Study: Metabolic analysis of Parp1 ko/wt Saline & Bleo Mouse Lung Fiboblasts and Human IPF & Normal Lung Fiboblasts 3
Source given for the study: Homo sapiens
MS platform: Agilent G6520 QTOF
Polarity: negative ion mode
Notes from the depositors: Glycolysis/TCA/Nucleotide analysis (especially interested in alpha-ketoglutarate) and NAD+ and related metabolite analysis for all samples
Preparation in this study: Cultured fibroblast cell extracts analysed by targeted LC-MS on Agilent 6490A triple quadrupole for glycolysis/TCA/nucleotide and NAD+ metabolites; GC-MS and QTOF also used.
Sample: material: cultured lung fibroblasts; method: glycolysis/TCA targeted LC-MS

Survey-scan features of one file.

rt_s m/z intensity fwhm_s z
196 747.516 5.5e4 21 1
196 821.448 1.2e3 24 -
197 745.501 4.0e4 18 1
197 235.180 1.5e3 32 -
197 293.177 1.3e3 14 -
198 743.486 2.4e3 18 -
198 193.060 2.2e3 5 -
198 326.109 1.5e3 8 -
199 452.276 6.8e3 15 -
199 217.003 3.2e3 91 -
201 305.022 1.3e3 22 -
202 719.485 2.1e4 19 1
202 339.198 1.7e3 10 -
202 453.280 1.6e3 18 -
202 717.474 1.2e3 17 1
203 721.500 2.0e4 20 1
203 193.057 1.9e3 5 -
203 227.201 1.6e3 41 -
204 693.470 3.3e3 19 1
206 249.030 1.9e3 5 -
206 856.979 1.3e3 33 -
207 265.147 2.2e3 15 1
210 325.183 3.3e3 11 1
213 311.168 3.8e3 15 -
214 279.038 1.4e4 18 1
214 243.061 6.5e3 18 1
214 365.341 1.8e3 13 1
215 305.018 1.3e3 54 -
220 297.151 1.4e3 14 -
220 128.034 1.4e3 63 -
224 256.059 1.6e3 16 -
224 337.308 1.4e3 15 -
226 311.293 1.9e3 17 -
231 309.279 5.7e3 14 1
232 331.262 1.1e4 14 1
233 297.277 1.7e3 15 -
234 249.032 2.7e3 23 -
234 242.077 1.2e3 25 -
235 365.225 1.9e3 11 -
235 193.054 1.9e3 36 -
235 295.262 1.4e3 14 -
236 327.232 3.6e4 14 1
237 329.247 2.1e4 14 1
237 307.263 5.1e3 15 -
237 379.247 2.8e3 16 1
238 283.264 1.7e5 15 1
238 363.210 3.0e3 14 1
239 261.058 2.4e3 95 -
239 143.106 2.1e3 17 -
239 176.044 1.7e3 70 -
241 305.246 1.5e4 15 1
241 217.006 3.0e3 13 -
242 909.548 1.3e3 20 1
243 303.232 1.0e5 13 1
243 285.100 3.0e3 404 -
243 223.025 1.4e3 21 -
244 339.208 3.7e3 16 1
245 281.248 1.7e5 14 1
245 269.247 5.2e3 15 -
245 377.233 2.3e3 19 -
246 883.532 6.3e3 22 1
246 881.516 4.8e3 21 1
246 193.051 1.5e3 9 -
246 317.225 1.3e3 14 -
247 885.548 2.0e4 25 1
247 201.022 9.3e3 11 -
248 301.216 7.6e3 14 1
248 134.045 1.3e3 8 -
250 176.987 1.2e3 70 -
251 279.232 7.6e4 15 1
251 861.546 1.5e3 28 -
252 857.517 8.2e3 22 1
252 353.211 1.6e3 16 1
253 171.101 1.3e3 93 -
254 255.232 2.9e5 15 1
254 267.231 2.0e3 12 1
254 337.233 1.4e3 15 -
255 277.216 4.4e3 14 1
255 351.219 4.0e3 16 1
260 253.216 3.6e4 15 1
260 835.531 1.6e3 26 1
262 833.516 2.0e3 24 -
263 241.216 4.5e3 21 -
264 187.007 2.2e3 10 -
264 89.024 1.6e3 19 -
264 179.054 1.4e3 25 -
265 215.032 2.7e4 25 1
267 343.226 2.7e3 16 1
267 113.023 1.7e3 26 -
270 511.301 1.4e3 20 1
272 557.285 1.6e3 16 -
274 227.201 1.2e4 16 1
274 555.271 4.9e3 16 1
276 509.286 4.2e3 16 -
276 785.979 1.7e3 5 -
277 130.087 1.2e4 31 1
277 172.990 1.2e4 13 1
278 531.272 1.4e3 15 1
279 319.227 2.0e4 15 1
279 130.086 1.3e4 13 1
280 355.203 4.2e3 14 1
281 321.238 2.0e3 15 -
284 321.043 2.8e3 13 -
284 507.272 2.6e3 15 1
284 317.212 2.4e3 13 -
285 483.271 6.4e3 16 1
286 249.030 2.6e3 42 -
287 299.257 1.5e3 17 -
294 199.170 3.2e3 15 -
295 136.891 1.3e3 97 -
296 188.986 3.4e3 14 -
297 295.227 4.5e3 15 1
298 261.057 3.8e3 128 1
298 1042.040 2.1e3 286 -
298 151.053 1.2e3 4 -
303 193.053 2.0e3 116 -
304 172.957 2.4e3 247 -
306 143.107 1.3e3 42 -
310 248.972 1.0e4 722 -
310 249.034 3.9e3 79 -
314 153.018 2.7e3 13 -
314 176.044 1.7e3 270 -
314 248.039 1.2e3 13 -
315 157.035 1.7e3 15 -
316 134.894 2.8e3 346 -
319 88.040 2.4e3 16 -
324 171.137 2.3e3 132 -
325 279.228 1.3e3 7 -
330 130.078 1.4e3 5 -
331 215.032 9.0e3 28 1
333 217.021 4.2e3 11 -
334 179.055 1.5e4 27 -
334 116.071 4.9e3 20 -
335 239.076 6.6e3 22 -
336 154.946 1.3e3 130 -
342 196.073 1.5e3 13 -
343 217.016 3.6e3 7 -
344 157.122 4.0e3 42 -
345 220.118 1.9e3 49 -
348 143.106 1.4e3 39 -
349 212.001 3.4e3 18 -
350 196.073 1.8e3 24 -
352 146.082 3.8e3 41 -
353 114.055 1.8e3 31 -
358 164.071 5.2e3 22 -
358 203.081 2.7e3 22 -
358 176.988 1.3e3 75 -
360 241.216 1.8e3 311 -
361 377.084 5.0e3 34 -
362 253.217 1.4e3 78 -
364 379.082 1.9e3 34 -
367 217.006 3.2e3 12 -
371 249.035 3.0e3 9 -
372 351.218 1.4e3 19 -
373 156.990 1.4e3 14 -
374 143.107 1.7e3 71 -
375 292.071 1.6e4 41 -
375 294.069 5.2e3 42 -
375 116.971 1.6e3 128 -
377 242.079 1.9e4 41 1
377 316.116 1.8e4 39 1
377 366.003 1.5e3 40 -
378 92.928 1.4e3 63 -
379 599.318 3.2e3 22 1
379 785.979 3.1e3 8 -
379 171.006 2.3e3 31 -
380 282.083 3.2e3 22 -
381 305.017 1.5e3 14 -
385 148.043 1.7e3 25 -
386 217.004 3.0e3 20 -
386 785.978 1.7e3 5 -
389 293.076 1.5e3 43 -
391 121.033 1.3e3 115 -
392 856.979 1.6e3 187 -
392 171.138 1.6e3 12 -
395 619.287 2.0e3 23 1
397 243.081 1.2e3 23 -
400 176.985 1.3e3 14 -
402 329.188 2.3e3 21 -
407 208.071 1.3e3 111 -
410 571.287 1.6e3 20 1
411 193.053 1.6e3 64 -
413 834.527 1.6e4 28 1
417 836.541 9.4e3 30 1
420 838.557 5.1e3 39 1
423 351.216 1.7e4 20 1
423 387.192 1.2e4 21 -
423 333.206 2.1e3 19 1
425 389.192 4.4e3 24 1
426 810.527 1.6e4 30 1
426 388.196 2.6e3 22 -
429 315.194 1.9e3 20 -
431 812.539 6.1e3 32 -
432 808.510 2.1e3 24 1
434 813.544 2.4e3 34 1
434 806.495 1.8e3 20 1
437 353.230 1.3e3 16 -
439 143.105 1.5e3 24 -
440 135.030 3.4e4 22 -
441 983.997 2.2e3 96 -
441 790.549 1.5e3 51 -
441 897.017 1.5e3 14 -
441 715.972 1.3e3 37 -
443 136.033 2.7e3 20 -
443 182.011 2.0e3 16 -
445 782.497 2.1e3 23 1
447 788.542 1.1e4 44 1
449 786.527 5.4e3 31 1
449 253.217 1.3e3 61 -
453 176.988 1.2e3 54 -
454 193.054 2.0e3 26 -
455 419.220 2.6e3 18 -
459 760.511 5.0e3 31 1
460 256.237 1.7e3 12 -
461 383.242 2.4e3 21 -
461 758.495 1.7e3 23 1
463 281.248 1.7e3 150 -
463 305.018 1.3e3 40 -
469 755.982 1.4e3 82 1
470 732.479 1.6e3 22 1
472 482.118 1.6e3 51 -
476 484.118 1.2e3 53 -
481 171.137 2.1e3 161 -
481 263.051 1.4e3 27 -
484 483.114 5.5e3 57 -
485 780.026 1.3e3 28 -
485 176.986 1.2e3 74 -
488 514.283 1.6e3 23 1
489 208.071 1.2e3 89 -
491 173.091 1.6e3 19 -
492 305.018 1.3e3 26 -
494 193.053 1.9e3 181 -
494 253.216 1.2e3 37 -
499 249.034 3.8e3 176 -
499 785.974 1.3e3 10 -
501 248.043 1.4e3 33 -
512 135.030 5.0e3 22 1
512 305.042 3.4e3 23 1
512 785.976 3.1e3 5 -
513 341.001 1.7e3 24 -
516 267.072 4.8e4 22 1
516 303.049 7.4e3 24 -
518 325.028 1.5e3 24 -
520 143.107 1.3e3 197 -
522 180.065 3.6e3 21 -
524 304.052 1.2e3 24 -
536 539.137 2.8e3 31 -
539 190.053 1.2e3 18 -
540 628.174 3.0e3 21 1
540 273.003 1.3e3 11 -
541 501.047 1.9e3 13 -
542 558.986 2.2e3 21 -
542 624.064 1.9e3 13 -
542 251.018 1.7e3 18 -
542 433.973 1.4e3 26 -
543 249.022 1.5e4 20 -
543 499.049 8.3e3 15 -
543 874.092 1.3e3 12 -
544 537.005 4.4e3 17 1
544 771.060 1.4e3 14 1
544 787.033 1.4e3 13 -
545 124.007 2.7e5 22 1
546 271.003 1.2e4 26 -
546 286.977 1.1e4 24 -
546 521.032 3.3e3 17 1
546 749.078 2.4e3 13 1
546 288.975 1.9e3 27 -
546 251.020 1.7e3 9 -
546 79.957 1.6e3 22 -
546 250.024 1.6e3 13 -
546 273.001 1.2e3 19 -
548 539.000 1.4e3 18 -
550 983.989 1.7e3 10 -
555 181.965 3.7e3 39 -
556 256.236 2.5e3 269 -
558 166.017 2.2e3 16 -
558 369.227 1.8e3 18 1
558 183.962 1.4e3 42 -
559 197.939 1.7e3 40 -
563 152.001 1.2e3 14 -
567 176.044 1.3e3 48 -
574 959.994 3.0e3 9 -
575 984.001 1.5e3 60 -
576 118.050 2.4e3 25 -
576 780.026 1.5e3 157 -
578 227.201 1.6e3 105 -
578 469.098 1.5e3 35 1
580 274.050 1.2e3 54 -
581 248.041 1.5e3 31 -
581 305.021 1.3e3 54 -
583 174.087 2.9e3 21 -
583 131.082 2.7e3 22 -
587 154.945 1.4e3 49 -
592 121.032 1.4e3 37 -
595 218.994 1.4e3 18 -
598 145.061 3.9e4 20 -
598 127.050 3.3e3 20 -
599 203.020 2.3e3 21 -
601 146.064 3.1e3 22 -
603 983.998 1.3e3 18 -
606 281.247 1.4e3 39 -
623 330.918 1.4e3 19 1
623 312.905 1.2e3 18 -
624 247.040 1.3e4 116 1
624 984.002 1.4e3 135 -
625 261.057 3.6e3 127 1
625 258.919 2.4e3 20 -
625 274.051 1.6e3 63 -
626 210.931 2.1e3 18 -
627 208.934 5.0e3 17 -
627 232.923 1.7e3 14 -
629 785.978 2.9e3 4 -
630 300.039 2.9e3 16 -
638 221.015 1.8e3 12 -
639 187.042 2.2e3 8 -
641 524.298 2.6e3 14 1
641 1010.023 2.0e3 19 -
643 154.061 2.1e3 36 -
645 131.045 2.9e3 19 -
646 214.048 1.6e4 17 1
646 272.008 1.6e3 16 -
646 193.053 1.4e3 28 -
647 272.005 1.4e3 16 -
647 171.138 1.3e3 9 -
649 284.269 1.3e3 15 -
659 199.037 1.9e3 15 -
661 143.107 1.2e3 74 -
664 189.039 3.0e3 15 -
666 171.137 1.2e3 12 -
668 254.080 1.4e3 16 -
672 218.103 1.6e4 15 1
675 248.042 1.3e3 13 -
679 128.035 7.2e3 16 -
687 284.267 1.3e3 155 -
687 171.136 1.2e3 35 -
692 908.051 1.9e3 58 -
693 146.045 1.5e3 14 -
693 281.245 1.2e3 10 -
694 185.021 1.8e3 15 -
703 156.990 1.3e3 113 -
704 256.236 2.1e3 306 -
710 281.248 1.6e3 96 -
711 217.002 4.4e3 523 -
717 232.922 1.5e3 28 -
728 142.020 1.5e3 89 -
732 152.938 1.4e3 111 -
733 59.014 6.9e3 120 -
736 141.016 2.8e4 106 -
738 135.029 3.2e3 15 -
742 116.971 2.9e3 95 -
747 468.103 1.2e3 33 -
751 284.267 1.4e3 161 -
751 223.019 1.2e3 71 -
752 176.983 2.1e3 78 -
756 451.088 3.4e3 41 -
756 92.927 1.3e3 105 -
758 1031.014 1.5e3 252 -
760 469.099 3.9e3 51 1
761 245.042 6.2e3 14 -
765 156.989 1.4e3 61 -
783 959.987 2.0e3 46 -
785 308.097 1.2e3 15 -
786 176.984 1.6e3 16 -
786 208.983 1.5e3 17 -
786 111.008 1.3e3 15 -
787 191.019 1.5e3 16 -
788 99.008 4.0e3 15 -
788 142.998 3.7e3 14 -
788 129.020 1.8e3 14 -
789 226.996 1.5e4 14 1
789 173.008 4.0e3 16 1
790 112.987 2.8e3 15 -
798 232.922 1.5e3 6 -
799 241.216 1.7e3 162 -
802 151.025 2.3e4 17 1
808 232.923 2.2e3 17 -
808 210.932 1.4e3 17 -
812 324.092 1.5e3 14 -
827 286.911 1.4e3 114 -
832 959.984 2.0e3 45 -
833 176.984 1.3e3 39 -
834 154.944 1.5e3 13 -
836 281.248 1.4e3 85 -
847 249.035 3.3e3 89 1
857 241.216 1.3e3 30 -
858 167.020 3.3e3 14 -
866 132.029 3.0e4 14 1
867 88.040 1.5e3 10 -
869 189.989 1.6e3 16 -
869 115.004 1.5e3 11 -
880 128.034 7.2e3 16 -
881 146.045 6.3e4 12 1
881 315.079 1.3e3 8 -
882 204.004 3.1e3 11 -
882 168.028 2.0e3 14 -
885 959.987 2.1e3 37 -
886 261.058 1.4e3 24 -
905 218.033 1.3e3 16 -
906 168.042 3.7e3 23 -
907 959.985 1.6e3 9 -
